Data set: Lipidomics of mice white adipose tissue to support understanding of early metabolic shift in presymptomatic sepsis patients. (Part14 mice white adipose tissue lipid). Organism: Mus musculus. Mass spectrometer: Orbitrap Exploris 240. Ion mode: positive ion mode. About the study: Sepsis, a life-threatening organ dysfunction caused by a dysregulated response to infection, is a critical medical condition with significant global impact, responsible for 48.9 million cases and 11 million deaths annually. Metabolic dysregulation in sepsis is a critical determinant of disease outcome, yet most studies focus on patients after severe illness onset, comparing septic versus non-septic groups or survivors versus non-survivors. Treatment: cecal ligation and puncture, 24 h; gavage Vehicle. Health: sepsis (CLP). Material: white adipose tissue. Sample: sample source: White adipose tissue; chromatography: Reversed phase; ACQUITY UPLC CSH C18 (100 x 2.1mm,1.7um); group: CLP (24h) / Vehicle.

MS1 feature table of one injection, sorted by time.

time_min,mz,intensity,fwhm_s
17.44,700.596,7.6e5,84
17.44,1214.028,5.1e5,5
17.45,1213.103,7.2e6,7
17.45,1239.117,4.3e6,8
17.45,1135.980,2.2e6,8
17.45,1242.132,8.2e5,5
17.45,1203.985,7.0e5,5
17.46,1187.086,4.7e6,7
17.46,1199.087,2.8e6,9
17.46,1105.008,2.7e6,9
17.46,981.825,2.7e6,7
17.46,1162.075,1.0e6,5
17.46,1265.133,9.0e5,8
17.46,1177.972,8.7e5,9
17.46,1033.851,8.4e5,10
17.46,1152.955,6.8e5,5
17.47,939.835,5.5e6,5
17.47,977.929,5.5e6,5
17.47,878.855,1.9e6,5
17.47,904.876,1.7e6,5
17.47,1173.067,1.5e6,17
17.47,955.803,1.2e6,3
17.47,944.861,8.5e5,4
17.47,703.215,5.9e5,59
17.47,995.916,4.6e5,5
17.49,908.862,4.0e6,5
17.49,1147.050,9.3e5,8
17.49,1059.855,7.0e5,5
17.49,240.227,5.9e5,6
17.49,227.451,5.7e5,12
17.50,1095.007,2.4e6,4
17.50,777.233,6.0e5,17
17.50,246.731,5.4e5,5
17.51,1007.838,3.6e6,5
17.51,628.195,5.3e5,20
17.52,912.874,2.3e6,7
17.53,1064.958,1.7e6,5
17.54,942.926,5.2e6,6
17.54,839.783,4.3e6,5
17.54,865.798,4.0e6,5
17.54,1017.885,2.4e6,9
17.54,914.887,1.6e6,5
17.54,855.756,7.3e5,3
17.54,561.560,5.9e5,3
17.55,864.877,4.1e6,4
17.55,891.812,2.2e6,7
17.55,877.877,2.1e6,4
17.55,813.767,1.4e6,4
17.55,535.545,7.3e5,3
17.56,1026.936,7.1e6,7
17.56,922.874,7.3e5,4
17.56,700.631,4.9e5,71
17.56,927.882,4.6e5,8
17.57,923.838,3.7e6,6
17.57,998.947,8.6e5,3
17.57,645.618,7.5e5,5
17.57,1031.902,5.0e5,7
17.59,1004.957,7.7e6,5
17.59,979.867,4.2e6,6
17.59,953.849,2.9e6,5
17.59,960.937,1.6e6,4
17.59,619.602,1.3e6,5
17.59,995.840,1.1e6,6
17.59,939.815,1.0e6,6
17.59,965.831,6.6e5,4
17.59,969.824,5.0e5,3
17.60,1052.957,3.1e6,5
17.60,897.824,3.0e6,5
17.60,934.923,1.9e6,4
17.60,913.798,7.8e5,4
17.60,996.930,5.4e5,4
17.60,983.884,5.0e5,3
17.61,1056.989,8.4e6,7
17.61,866.853,4.0e6,4
17.61,1005.882,3.4e6,6
17.61,922.916,1.4e6,5
17.61,1021.855,1.0e6,5
17.61,593.587,7.7e5,4
17.61,1104.994,5.9e5,3
17.61,950.857,5.2e5,3
17.61,1176.013,4.5e5,7
17.62,900.873,5.5e6,5
17.62,948.937,4.1e6,3
17.62,879.815,2.5e6,8
17.62,1237.104,1.3e6,7
17.62,1146.044,1.0e6,14
17.62,1253.135,6.8e5,7
17.63,822.827,4.8e6,6
17.63,904.905,4.1e6,6
17.63,1211.088,3.9e6,7
17.63,930.920,3.3e6,6
17.63,853.799,2.3e6,5
17.63,878.889,1.6e6,6
17.63,956.936,1.5e6,4
17.63,1267.152,1.1e6,5
17.63,1228.123,8.6e5,11
17.63,1263.118,4.3e5,4
17.64,1186.076,5.2e6,7
17.64,1241.134,1.9e6,7
17.64,1190.029,1.3e6,8
17.64,1139.029,1.0e6,4
17.64,1113.016,8.2e5,5
17.64,827.783,7.4e5,6
17.64,1078.973,7.1e5,5
17.64,1166.043,6.3e5,5
17.64,869.774,5.4e5,5
17.64,1205.999,4.4e5,8
17.65,1216.123,1.4e6,6
17.65,1164.011,1.2e6,7
17.65,1202.106,7.2e5,9
17.65,1216.043,6.7e5,8
17.66,1160.060,4.8e6,9
17.66,1084.008,1.8e6,5
17.66,1135.046,7.6e5,9
17.66,1190.107,5.1e5,7
17.66,1137.994,4.3e5,7
17.68,1097.020,5.2e6,5
17.68,1045.916,1.8e6,5
17.68,1175.083,5.0e5,8
17.68,1075.021,4.8e5,9
17.69,967.867,6.0e6,5
17.69,1009.856,2.6e6,7
17.69,1061.882,7.7e5,7
17.69,972.893,6.5e5,4
17.69,1167.050,5.2e5,4
17.69,947.878,4.6e5,3
17.69,223.064,4.5e5,51
17.70,1005.961,4.2e6,5
17.70,936.894,2.1e6,4
17.70,983.837,1.5e6,5
17.70,1071.932,1.3e6,5
17.70,989.796,8.1e5,5
17.70,990.065,7.2e5,3
17.70,907.893,6.7e5,3
17.71,1123.037,3.3e6,4
17.71,1035.871,1.9e6,7
17.71,1094.998,1.7e6,7
17.71,1109.021,1.5e6,4
17.71,1145.025,6.0e5,5
17.71,297.083,4.4e5,9
17.72,1019.898,6.3e6,6
17.72,946.873,7.7e5,5
17.72,1087.900,5.5e5,5
17.73,940.901,4.4e5,7
17.74,1092.989,3.7e6,6
17.74,914.890,3.6e6,5
17.74,970.957,7.7e5,5
17.74,1119.003,7.0e5,7
17.74,920.850,5.9e5,6
17.74,1126.051,5.3e5,7
17.75,918.924,4.7e6,5
17.75,944.939,3.6e6,5
17.75,893.829,2.5e6,5
17.75,1149.054,8.6e5,7
17.75,909.793,7.2e5,10
17.76,867.814,2.9e6,5
17.76,892.908,1.7e6,6
17.76,883.790,7.5e5,4
17.78,836.843,4.3e6,6
17.78,841.798,1.0e6,6
17.79,1054.973,7.0e6,5
17.79,972.933,6.2e6,5
17.79,1007.898,2.4e6,5
17.79,1086.022,2.1e6,17
17.79,951.869,1.8e6,5
17.79,998.949,1.5e6,4
17.79,1214.108,1.3e6,7
17.79,1239.119,1.2e6,6
17.79,1059.930,8.2e5,5
17.79,1265.135,6.7e5,5
17.79,1269.166,5.6e5,7
17.79,967.848,5.4e5,4
17.79,1049.886,4.4e5,5
17.80,1059.004,5.3e6,7
17.80,1032.988,4.0e6,5
17.80,981.882,1.7e6,5
17.80,1033.914,1.2e6,7
17.80,1023.870,8.6e5,5
17.80,997.856,5.3e5,4
17.81,1080.990,7.2e6,4
17.81,1085.945,9.0e5,4
17.81,988.969,7.3e5,3
17.81,962.955,6.9e5,3
17.82,920.900,7.0e6,5
17.82,902.889,2.5e6,5
17.82,925.857,1.5e6,5
17.82,1195.129,9.5e5,4
17.82,1197.109,5.9e5,7
17.83,876.874,3.2e6,5
17.83,932.935,1.2e6,5
17.83,1141.045,9.9e5,7
17.83,881.829,9.6e5,5
17.83,958.951,9.4e5,5
17.83,894.885,9.3e5,4
17.83,1115.032,6.9e5,5
17.83,908.850,5.7e5,5
17.83,950.946,5.3e5,3
17.83,928.903,5.0e5,6
17.84,1167.060,1.1e6,5
17.84,1107.005,9.2e5,7
17.84,906.919,5.6e5,5
17.86,850.858,1.2e6,6
17.86,1196.161,6.5e5,3
17.88,1112.039,2.5e6,5
17.88,1193.075,1.2e6,5
17.88,1222.181,6.0e5,5
17.89,1125.051,8.3e6,5
17.89,1099.035,7.7e6,7
17.89,1073.945,4.1e6,5
17.89,1021.914,3.8e6,7
17.89,1047.929,3.1e6,7
17.89,1089.919,1.5e6,5
17.89,1037.887,1.3e6,5
17.89,1063.902,1.1e6,7
17.89,1227.120,4.6e5,5
17.89,1129.060,4.5e5,6
17.90,1047.004,6.7e6,5
17.90,995.898,3.1e6,5
17.90,1033.992,1.6e6,5
17.90,1011.870,7.5e5,5
17.91,1099.960,4.9e6,5
17.91,1137.051,4.4e6,4
17.91,964.925,8.5e5,5
17.91,1155.068,7.1e5,3
17.92,1115.933,2.0e6,5
17.92,1181.080,5.3e5,5
17.93,916.905,1.8e6,6
17.93,1163.068,4.9e5,14
17.94,1121.020,4.5e6,7
17.94,1177.083,1.3e6,5
17.94,1125.977,6.3e5,6
17.95,890.890,1.9e6,6
17.95,946.957,7.7e5,5
17.95,1241.135,6.8e5,7
17.95,972.971,6.1e5,6
17.95,921.861,5.8e5,7
17.96,1000.966,7.4e5,6
17.96,1267.152,6.7e5,5
17.96,864.874,6.6e5,6
17.96,895.846,6.1e5,5
17.96,1216.121,4.4e5,7
17.98,1087.961,1.9e6,5
17.98,1061.945,1.5e6,5
17.98,1088.038,1.4e6,17
17.98,1103.932,8.6e5,4
17.98,1035.931,7.9e5,6
17.98,1077.918,5.3e5,5
17.99,1056.989,8.1e6,5
17.99,1030.972,5.0e6,7
17.99,1004.955,3.2e6,5
17.99,1062.024,1.0e6,5
17.99,923.743,6.0e5,18
18.00,924.802,9.3e6,3
18.00,916.833,8.7e6,3
18.00,952.833,8.4e6,3
18.00,888.803,6.8e6,3
18.00,634.541,6.8e6,3
18.00,914.819,6.6e6,3
18.00,894.756,5.8e6,3
18.00,922.786,5.8e6,3
18.00,820.739,5.7e6,3
18.00,942.849,5.6e6,3
18.00,736.543,5.4e6,144
18.00,890.816,5.3e6,3
18.00,388.394,5.1e6,104
18.00,984.895,5.1e6,3
18.00,944.863,5.1e6,3
18.00,918.847,5.0e6,3
18.00,822.755,4.8e6,3
18.00,886.786,4.4e6,3
18.00,986.908,3.9e6,3
18.00,940.834,3.5e6,3
18.00,238.099,3.4e6,3
18.00,862.786,3.2e6,3
18.00,860.769,3.1e6,3
18.00,905.756,2.9e6,9
18.00,982.881,2.9e6,3
18.00,879.741,2.9e6,6
18.00,360.363,2.7e6,135
18.00,950.816,2.7e6,3
18.00,636.556,2.6e6,3
18.00,907.771,2.1e6,19
18.00,663.454,2.1e6,4
18.00,610.541,2.1e6,3
18.00,881.756,2.0e6,9
18.00,699.596,1.8e6,133
18.00,970.880,1.7e6,3
18.00,912.803,1.7e6,3
18.00,903.739,1.7e6,5
18.00,877.725,1.6e6,4
18.00,972.896,1.5e6,3
18.00,884.773,1.5e6,3
18.00,938.815,1.4e6,3
18.00,939.816,1.3e6,3
18.00,974.950,1.3e6,6
18.00,810.602,1.3e6,3
18.00,438.379,1.1e6,3
18.00,482.405,1.0e6,4
18.00,776.233,1.0e6,3
18.00,968.866,9.8e5,3
18.00,853.727,9.7e5,5
18.00,901.717,9.4e5,3
18.00,850.250,9.3e5,3
18.00,680.480,9.3e5,12
18.00,526.432,9.2e5,3
18.00,919.717,7.8e5,6
18.00,989.924,7.4e5,3
18.00,824.762,7.4e5,2
18.00,1012.929,7.1e5,3
18.00,895.714,7.0e5,21
18.00,921.730,7.0e5,22
18.00,570.457,6.7e5,3
18.00,924.268,6.7e5,5
18.00,468.389,6.6e5,5
18.00,893.700,6.6e5,3
18.00,496.421,6.4e5,3
18.00,304.300,6.3e5,28
18.00,855.742,6.2e5,4
18.00,512.415,6.2e5,11
18.00,1010.917,6.1e5,4
18.00,778.235,5.9e5,3
18.00,452.395,5.8e5,3
18.00,910.787,5.7e5,3
18.00,1009.915,5.4e5,5
18.00,614.484,5.2e5,15
18.00,440.358,4.8e5,3
18.00,851.709,4.8e5,4
18.00,424.364,4.6e5,3
18.00,804.489,4.6e5,14
18.00,556.442,4.5e5,9
18.00,572.437,4.4e5,3
18.00,710.394,4.4e5,13
18.00,540.447,4.4e5,11
18.01,1113.976,1.8e6,4
18.01,1143.065,8.8e5,5
18.01,1129.949,7.9e5,4
18.01,1199.114,4.5e5,7
18.02,1169.077,1.4e6,5
18.02,948.933,1.3e6,4
18.02,1225.132,6.8e5,5
18.02,1174.037,4.7e5,6
18.03,1195.093,1.6e6,5
18.03,1089.045,7.0e5,17
18.03,1251.145,7.0e5,5
18.03,1198.183,5.0e5,4
18.04,1263.187,5.7e6,4
18.04,1224.196,6.0e5,5
18.04,1147.034,5.2e5,13
18.04,1135.036,4.9e5,5
18.04,904.905,4.5e5,5
18.05,1221.110,6.0e5,5
18.05,1065.920,5.0e5,7
18.07,1101.049,4.6e6,7
18.07,1091.934,1.9e6,5
18.07,1049.945,1.7e6,7
18.08,1101.976,7.6e6,5
18.08,1139.067,6.0e6,5
18.08,1075.961,4.4e6,6
18.08,1114.054,2.9e6,15
18.08,1117.950,2.7e6,5
18.10,1018.974,7.2e6,5
18.10,1103.059,1.4e6,7
18.10,1183.100,9.6e5,4
18.10,1023.928,8.0e5,4
18.10,1209.114,5.5e5,4
18.11,1127.992,5.7e6,5
18.11,1165.083,4.6e6,5
18.11,1151.065,2.8e6,5
18.11,1143.966,2.4e6,5
18.11,1051.952,4.3e5,7
18.12,1149.052,1.7e6,6
18.12,1269.168,4.8e5,5
18.17,1168.102,4.8e6,5
18.17,1059.005,4.1e6,6
18.17,1089.977,2.1e6,5
18.18,1115.992,2.8e6,5
18.18,1131.964,1.2e6,4
18.18,1105.948,8.3e5,5
18.18,1063.961,7.3e5,6
18.19,1032.988,1.3e6,5
18.19,1193.114,1.2e6,5
18.19,1197.109,1.1e6,5
18.19,1171.095,1.0e6,5
18.19,1253.166,6.2e5,5
18.20,1137.052,3.4e6,5
18.20,1223.125,7.3e5,5
18.20,1227.149,6.6e5,5
18.20,1142.008,5.7e5,4
18.20,1145.083,4.6e5,5
18.23,1093.948,6.9e5,6
18.23,774.690,4.5e5,20
18.24,1119.965,2.2e6,6
18.24,1077.976,2.1e6,7
18.24,1116.069,1.7e6,14
18.25,954.848,7.7e6,3
18.25,846.754,6.6e6,3
18.25,870.755,6.0e6,3
18.25,850.784,6.0e6,3
18.25,926.817,5.9e6,3
18.25,1141.082,5.0e6,13
